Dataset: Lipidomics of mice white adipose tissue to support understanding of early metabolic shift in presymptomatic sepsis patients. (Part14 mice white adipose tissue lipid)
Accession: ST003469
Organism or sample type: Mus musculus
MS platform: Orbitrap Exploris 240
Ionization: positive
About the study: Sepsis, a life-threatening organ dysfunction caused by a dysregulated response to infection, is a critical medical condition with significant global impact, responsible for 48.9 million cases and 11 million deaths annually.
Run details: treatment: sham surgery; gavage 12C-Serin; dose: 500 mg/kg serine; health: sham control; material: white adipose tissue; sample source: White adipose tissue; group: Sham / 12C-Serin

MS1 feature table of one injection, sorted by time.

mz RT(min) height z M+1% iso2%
1132.331 12.06 6.0e5 - - -
1162.290 12.06 5.6e5 1 105 102
1076.273 12.07 1.1e6 1 96 95
752.559 12.09 1.6e6 1 43 12
789.270 12.10 2.8e6 1 79 42
1133.331 12.10 6.2e5 1 101 -
728.230 12.12 1.7e6 1 67 53
788.269 12.14 3.8e6 - - -
792.267 12.16 6.0e5 - - -
990.235 12.18 1.5e6 1 19 -
759.637 12.18 8.7e5 1 51 18
936.270 12.20 9.0e5 1 92 78
1011.250 12.20 7.9e5 - - -
1010.250 12.20 5.6e5 - - -
1040.297 12.21 2.5e6 1 89 82
1005.166 12.22 3.4e6 1 99 94
1026.282 12.22 3.0e6 1 90 93
991.183 12.22 1.5e6 1 62 38
990.188 12.22 1.3e6 - - -
949.200 12.22 1.1e6 - - -
950.201 12.22 1.1e6 1 86 48
712.289 12.22 6.8e5 1 71 50
989.183 12.22 6.5e5 - - -
950.286 12.25 5.1e5 1 72 70
966.312 12.28 8.6e5 - - -
1011.166 12.29 8.3e5 1 53 -
1086.249 12.30 1.2e6 - - -
964.301 12.30 9.0e5 1 83 -
1100.266 12.31 4.9e6 1 100 102
1087.251 12.31 1.4e6 1 85 65
762.601 12.31 1.1e6 1 44 -
1010.166 12.32 1.0e6 - - -
1148.308 12.33 8.7e5 - - -
744.261 12.33 6.5e5 - - -
1072.234 12.35 3.6e6 1 89 85
1070.220 12.35 5.1e5 1 95 -
740.266 12.37 3.3e6 1 73 56
1149.308 12.37 8.8e5 1 111 86
610.221 12.38 3.9e6 1 56 39
1134.254 12.39 4.9e6 1 106 -
1164.284 12.41 2.0e6 1 66 38
1162.285 12.41 1.7e6 1 97 -
708.512 12.41 5.4e5 - - -
1190.316 12.42 1.6e6 1 116 -
622.221 12.44 6.5e5 1 63 45
834.259 12.51 2.2e6 1 76 72
1013.324 12.56 8.6e5 - - -
938.284 12.58 3.3e6 - - -
584.525 12.58 1.6e6 1 45 -
776.232 12.58 1.1e6 - - -
1010.326 12.59 1.6e6 1 80 81
1014.323 12.59 5.9e5 1 42 -
301.059 12.59 5.8e5 - - -
954.356 12.59 5.5e5 - - -
892.206 12.61 3.0e6 - - -
952.360 12.61 2.4e6 - - -
894.205 12.61 2.2e6 - - -
203.086 12.61 1.8e6 - - -
300.062 12.61 7.4e5 - - -
415.037 12.61 7.0e5 - - -
878.277 12.61 6.2e5 - - -
202.078 12.62 7.2e6 1 13 -
589.480 12.62 1.0e6 1 57 -
463.131 12.62 6.3e5 - - -
360.029 12.62 6.1e5 - - -
225.043 12.62 6.0e5 - - -
939.285 12.63 2.9e6 1 91 -
919.309 12.63 1.5e6 - - -
933.324 12.63 1.5e6 - - -
1073.239 12.63 1.5e6 - - -
916.230 12.63 9.0e5 1 89 -
815.213 12.64 3.7e6 - - -
936.346 12.64 3.2e6 1 53 29
355.070 12.64 3.2e6 1 31 -
953.360 12.64 1.1e6 - - -
1105.266 12.64 9.6e5 1 43 -
942.285 12.64 9.4e5 - - -
907.314 12.64 7.5e5 1 60 -
672.261 12.64 7.1e5 - - -
819.215 12.64 6.8e5 - - -
281.052 12.64 5.3e5 - - -
894.115 12.64 5.2e5 3 209 -
816.215 12.65 3.3e6 1 80 40
268.978 12.65 1.6e6 - - -
893.448 12.65 1.1e6 - - -
1067.132 12.65 8.8e5 1 69 -
223.078 12.65 7.9e5 - - -
1066.136 12.65 7.9e5 - - -
1029.177 12.65 7.7e5 1 86 57
308.026 12.65 7.6e5 - - -
429.089 12.65 7.3e5 - - -
1050.155 12.65 7.1e5 - - -
877.273 12.65 5.9e5 - - -
893.207 12.66 2.8e6 - - -
359.028 12.66 2.0e6 - - -
1075.234 12.66 8.7e5 - - -
778.231 12.66 6.3e5 - - -
1052.158 12.66 6.3e5 - - -
832.241 12.66 5.7e5 1 82 -
634.541 12.66 5.4e5 - - -
934.347 12.67 4.3e6 1 81 -
299.062 12.67 2.6e6 - - -
285.010 12.67 1.2e6 - - -
1086.248 12.67 9.9e5 - - -
1088.251 12.67 9.0e5 1 66 -
1065.135 12.67 7.1e5 - - -
1028.177 12.67 7.1e5 - - -
357.067 12.67 6.2e5 - - -
943.304 12.67 5.4e5 - - -
1100.265 12.68 5.1e6 1 104 108
900.296 12.68 1.5e6 - - -
1072.235 12.68 1.4e6 - - -
906.314 12.68 9.2e5 - - -
223.328 12.68 5.4e5 - - -
879.273 12.68 5.3e5 - - -
918.311 12.68 5.2e5 - - -
914.232 12.69 2.4e6 1 78 -
811.670 12.69 8.6e5 - - -
1051.159 12.69 6.3e5 - - -
1027.174 12.69 6.1e5 - - -
728.558 12.69 5.4e5 - - -
1049.207 12.70 8.8e5 - - -
1087.249 12.70 7.6e5 - - -
936.270 12.74 5.5e5 - - -
965.302 12.75 6.3e6 1 80 52
785.654 12.75 5.1e5 - - -
964.301 12.76 6.1e6 - - -
788.617 12.76 5.2e6 1 49 14
1072.306 12.76 7.5e5 1 93 -
777.233 12.79 8.6e5 - - -
937.269 12.79 5.1e5 - - -
224.128 12.81 9.0e5 - - -
1015.267 12.84 7.2e6 - - -
1018.266 12.84 8.1e5 - - -
1044.297 12.86 5.1e6 - - -
846.310 12.87 6.3e5 - - -
1016.266 12.88 4.0e6 - - -
1045.297 12.89 2.4e6 1 43 18
990.187 12.90 1.8e6 - - -
823.278 12.93 5.6e5 - - -
949.199 12.95 7.3e5 1 89 -
660.554 12.96 8.0e5 - - -
991.240 12.96 7.8e5 - - -
631.470 12.99 9.7e5 1 43 15
951.199 13.00 6.7e5 - - -
615.496 13.01 1.8e6 1 46 10
668.263 13.03 2.4e6 1 59 36
566.551 13.06 6.3e5 1 39 -
1006.167 13.08 4.6e6 1 90 61
878.160 13.08 1.4e6 - - -
985.103 13.08 6.1e5 1 83 -
991.184 13.09 4.8e6 1 63 40
968.210 13.09 4.8e6 - - -
1005.167 13.09 4.4e6 - - -
1010.326 13.09 1.9e6 1 87 72
877.160 13.09 1.5e6 - - -
1026.283 13.11 7.8e6 1 96 85
967.211 13.11 4.5e6 - - -
990.190 13.11 4.1e6 - - -
989.186 13.11 3.2e6 - - -
971.206 13.11 2.2e6 1 40 24
1017.265 13.11 1.9e6 - - -
1148.308 13.11 1.7e6 1 87 92
1011.252 13.11 1.6e6 - - -
879.159 13.11 1.4e6 1 51 -
1010.252 13.11 1.3e6 - - -
985.371 13.11 6.8e5 - - -
1072.234 13.12 3.9e6 1 101 90
676.552 13.12 1.4e6 1 45 -
1028.180 13.12 1.1e6 1 95 65
1065.134 13.12 8.7e5 1 90 -
1086.249 13.13 2.4e6 1 100 100
1105.265 13.13 1.8e6 - - -
1050.202 13.13 1.4e6 - - -
968.312 13.13 1.3e6 - - -
1161.231 13.13 1.3e6 1 47 -
1042.226 13.13 1.2e6 1 89 -
1051.153 13.13 1.1e6 1 76 52
1067.134 13.13 1.1e6 1 54 -
1160.229 13.13 1.1e6 - - -
891.211 13.13 8.7e5 1 86 77
814.634 13.13 7.5e5 1 62 -
609.593 13.13 6.2e5 - - -
723.534 13.13 5.7e5 - - -
1118.224 13.14 2.5e6 1 98 92
966.316 13.14 1.9e6 - - -
1176.295 13.14 1.6e6 1 100 80
738.548 13.14 1.2e6 - - -
1104.172 13.14 9.9e5 1 94 90
708.513 13.14 9.3e5 1 55 -
1027.181 13.14 8.8e5 - - -
1117.227 13.14 8.4e5 - - -
1260.180 13.14 7.2e5 - - -
1298.235 13.14 6.0e5 - - -
300.145 13.14 5.4e5 - - -
811.597 13.14 5.4e5 - - -
1190.316 13.15 6.6e6 1 100 100
1256.188 13.15 6.0e6 1 65 43
834.257 13.15 5.4e6 - - -
638.572 13.15 3.3e6 - - -
1163.292 13.15 2.1e6 1 100 66
1162.291 13.15 1.7e6 - - -
1140.256 13.15 1.4e6 - - -
1283.216 13.15 7.7e5 - - -
1063.252 13.15 7.4e5 - - -
1196.308 13.15 5.5e5 - - -
1208.003 13.16 6.5e6 1 85 37
651.145 13.16 6.0e6 1 52 -
835.258 13.16 5.1e6 1 80 -
1254.188 13.16 4.6e6 1 99 -
575.504 13.16 4.3e6 1 47 -
313.274 13.16 3.8e6 - - -
1058.254 13.16 3.8e6 - - -
1310.251 13.16 3.7e6 1 122 -
652.588 13.16 2.9e6 1 43 -
663.454 13.16 2.8e6 - - -
680.481 13.16 2.2e6 1 44 -
593.515 13.16 2.1e6 1 34 -
952.263 13.16 1.9e6 - - -
1222.326 13.16 1.6e6 1 112 107
871.312 13.16 1.5e6 1 81 -
870.310 13.16 1.5e6 - - -
954.264 13.16 1.4e6 - - -
838.254 13.16 1.0e6 - - -
819.189 13.16 8.7e5 - - -
969.310 13.16 8.3e5 1 56 -
745.454 13.16 8.1e5 - - -
683.484 13.16 6.7e5 - - -
1253.283 13.17 5.8e6 1 54 41
337.274 13.17 2.9e6 - - -
1113.334 13.19 7.4e6 - - -
1098.320 13.19 2.9e6 - - -
1075.429 13.20 8.1e6 - - -
445.120 13.20 6.7e6 - - -
285.010 13.20 6.7e6 - - -
1099.322 13.20 6.3e6 - - -
1075.502 13.20 5.1e6 - - -
268.082 13.20 4.9e6 - - -
268.581 13.20 4.0e6 2 39 -
1075.110 13.20 3.9e6 - - -
308.026 13.20 3.9e6 - - -
1073.547 13.20 3.9e6 - - -
268.072 13.20 3.3e6 - - -
227.449 13.20 3.0e6 - - -
268.572 13.20 2.8e6 - - -
227.022 13.20 2.5e6 - - -
281.051 13.20 2.5e6 - - -
266.999 13.20 2.4e6 - - -
783.575 13.20 1.4e6 - - -
268.978 13.21 8.1e6 - - -
1081.258 13.21 7.4e6 - - -
429.089 13.21 5.2e6 1 37 -
1057.286 13.21 4.3e6 - - -
268.332 13.21 3.7e6 - - -
268.830 13.21 3.1e6 - - -
223.064 13.21 2.3e6 - - -
1139.251 13.23 4.1e6 - - -
225.043 13.23 3.4e6 - - -
725.866 13.23 1.6e6 - - -
877.161 13.24 3.1e6 - - -
1026.282 13.25 5.7e6 1 87 89
1150.306 13.25 1.7e6 - - -
619.530 13.26 4.5e6 1 40 -
746.569 13.26 3.7e6 - - -
877.304 13.26 2.6e6 - - -
1088.323 13.26 1.8e6 - - -
890.317 13.26 1.6e6 - - -
1260.035 13.27 7.6e6 1 81 39
834.257 13.27 6.1e6 1 61 69
624.236 13.27 6.0e6 - - -
664.588 13.27 5.7e6 1 45 -
601.518 13.27 5.4e6 - - -
625.237 13.27 4.2e6 - - -
626.235 13.27 2.8e6 - - -
1010.327 13.27 2.1e6 1 84 67
339.290 13.27 2.1e6 - - -
1086.323 13.27 2.0e6 - - -
1149.309 13.27 1.4e6 - - -
704.212 13.27 8.5e5 - - -
678.604 13.28 4.5e6 1 40 -
1105.175 13.28 2.7e6 1 97 58
1160.234 13.28 2.5e6 1 109 103
680.481 13.28 2.1e6 1 54 -
1104.172 13.28 2.1e6 - - -
796.089 13.28 1.6e6 - - -
1028.180 13.28 1.0e6 - - -
629.196 13.28 8.1e5 - - -
388.394 13.29 3.3e6 - - -
702.567 13.29 3.2e6 1 50 -
759.562 13.29 1.9e6 - - -
1237.264 13.29 1.4e6 - - -
803.253 13.29 1.2e6 3 109 -
832.612 13.29 1.1e6 - - -
823.356 13.29 9.6e5 - - -
1107.261 13.29 9.4e5 - - -
810.598 13.29 9.2e5 - - -
782.463 13.29 9.2e5 - - -
1296.343 13.30 8.4e6 1 106 -
952.264 13.30 2.5e6 1 88 80
1352.405 13.30 1.2e6 1 122 102
779.456 13.30 1.1e6 - - -
852.375 13.30 1.1e6 - - -
837.616 13.30 8.5e5 - - -
1240.262 13.30 6.8e5 - - -
1012.267 13.31 8.1e6 1 96 85
802.248 13.31 1.4e6 - - -
753.223 13.31 1.1e6 - - -
811.599 13.31 1.1e6 - - -
750.559 13.31 1.0e6 - - -
739.550 13.31 6.9e5 - - -
806.711 13.31 6.8e5 - - -
1222.326 13.32 5.9e6 1 110 103
1030.281 13.32 1.6e6 - - -
854.254 13.32 9.5e5 - - -
1008.166 13.32 9.2e5 - - -
850.626 13.32 9.1e5 - - -
826.607 13.32 9.1e5 - - -
783.798 13.32 9.0e5 - - -
1235.252 13.32 8.9e5 - - -
773.653 13.32 8.7e5 - - -
834.114 13.32 8.5e5 - - -
796.586 13.32 5.4e5 - - -
1236.263 13.33 1.8e6 - - -
1179.194 13.33 1.2e6 - - -
798.589 13.33 1.0e6 - - -
950.705 13.33 8.3e5 - - -
1122.220 13.33 7.5e5 - - -
814.600 13.33 6.8e5 - - -
766.571 13.33 6.6e5 - - -
1180.190 13.34 1.4e6 1 64 -
806.594 13.34 1.3e6 - - -
795.257 13.34 1.2e6 3 80 -
780.574 13.34 1.0e6 - - -
801.591 13.34 1.0e6 - - -
1258.185 13.34 9.1e5 - - -
962.514 13.34 7.5e5 - - -
769.346 13.34 7.1e5 - - -
824.611 13.34 5.5e5 - - -
1255.190 13.36 2.1e6 1 111 -
1312.250 13.36 1.7e6 1 82 48
764.573 13.36 1.3e6 - - -
1178.194 13.36 9.4e5 - - -
685.436 13.36 7.8e5 - - -
630.194 13.36 5.9e5 - - -
982.258 13.37 2.9e6 1 95 -
1116.355 13.37 1.7e6 - - -
1310.252 13.37 1.5e6 1 110 -
793.587 13.37 1.1e6 - - -
804.926 13.37 9.3e5 - - -
936.269 13.38 2.8e6 1 70 63
1254.190 13.38 1.6e6 - - -
605.585 13.38 1.0e6 - - -
892.298 13.39 7.6e6 1 83 -
964.302 13.39 3.4e6 1 72 -
895.297 13.39 3.0e6 1 46 -
950.286 13.39 1.6e6 1 91 76
815.214 13.39 1.3e6 1 78 63
824.278 13.39 9.6e5 - - -
788.640 13.39 9.0e5 - - -
853.257 13.39 6.9e5 - - -
702.214 13.40 1.5e6 - - -
776.232 13.40 1.3e6 - - -
805.268 13.40 7.5e5 - - -
1407.205 13.40 5.1e5 - - -
1086.251 13.41 7.6e6 1 94 98
1163.284 13.41 5.6e6 1 107 72
1162.283 13.41 4.6e6 - - -
1132.275 13.41 3.4e6 1 95 -
565.567 13.41 3.3e6 1 38 -
638.656 13.41 2.2e6 1 43 -
1222.248 13.41 1.6e6 1 113 109
1257.189 13.41 1.6e6 - - -
708.512 13.41 1.5e6 - - -
1071.219 13.41 1.3e6 - - -
1070.218 13.41 1.2e6 - - -
1159.180 13.41 8.9e5 1 69 -
1161.267 13.41 7.7e5 - - -
785.358 13.41 7.5e5 - - -
723.533 13.41 7.4e5 - - -
985.531 13.41 6.7e5 - - -
1328.209 13.41 6.7e5 1 120 -
997.340 13.41 5.5e5 - - -
1051.152 13.42 5.9e6 1 71 48
1050.155 13.42 5.5e6 - - -
1049.151 13.42 3.5e6 - - -
1065.133 13.42 3.3e6 1 81 86
1028.180 13.42 3.1e6 1 93 62
1027.179 13.42 2.9e6 - - -
1238.264 13.42 1.9e6 1 61 -
1156.184 13.42 1.4e6 - - -
1011.168 13.42 1.2e6 1 43 -
1141.207 13.42 9.2e5 - - -
682.278 13.42 7.8e5 - - -
1181.296 13.42 7.5e5 - - -
802.633 13.42 7.3e5 - - -
1087.322 13.42 7.2e5 1 92 -
610.625 13.42 6.0e5 - - -
951.198 13.42 5.8e5 - - -
1257.276 13.42 5.7e5 - - -
663.454 13.43 2.9e6 - - -
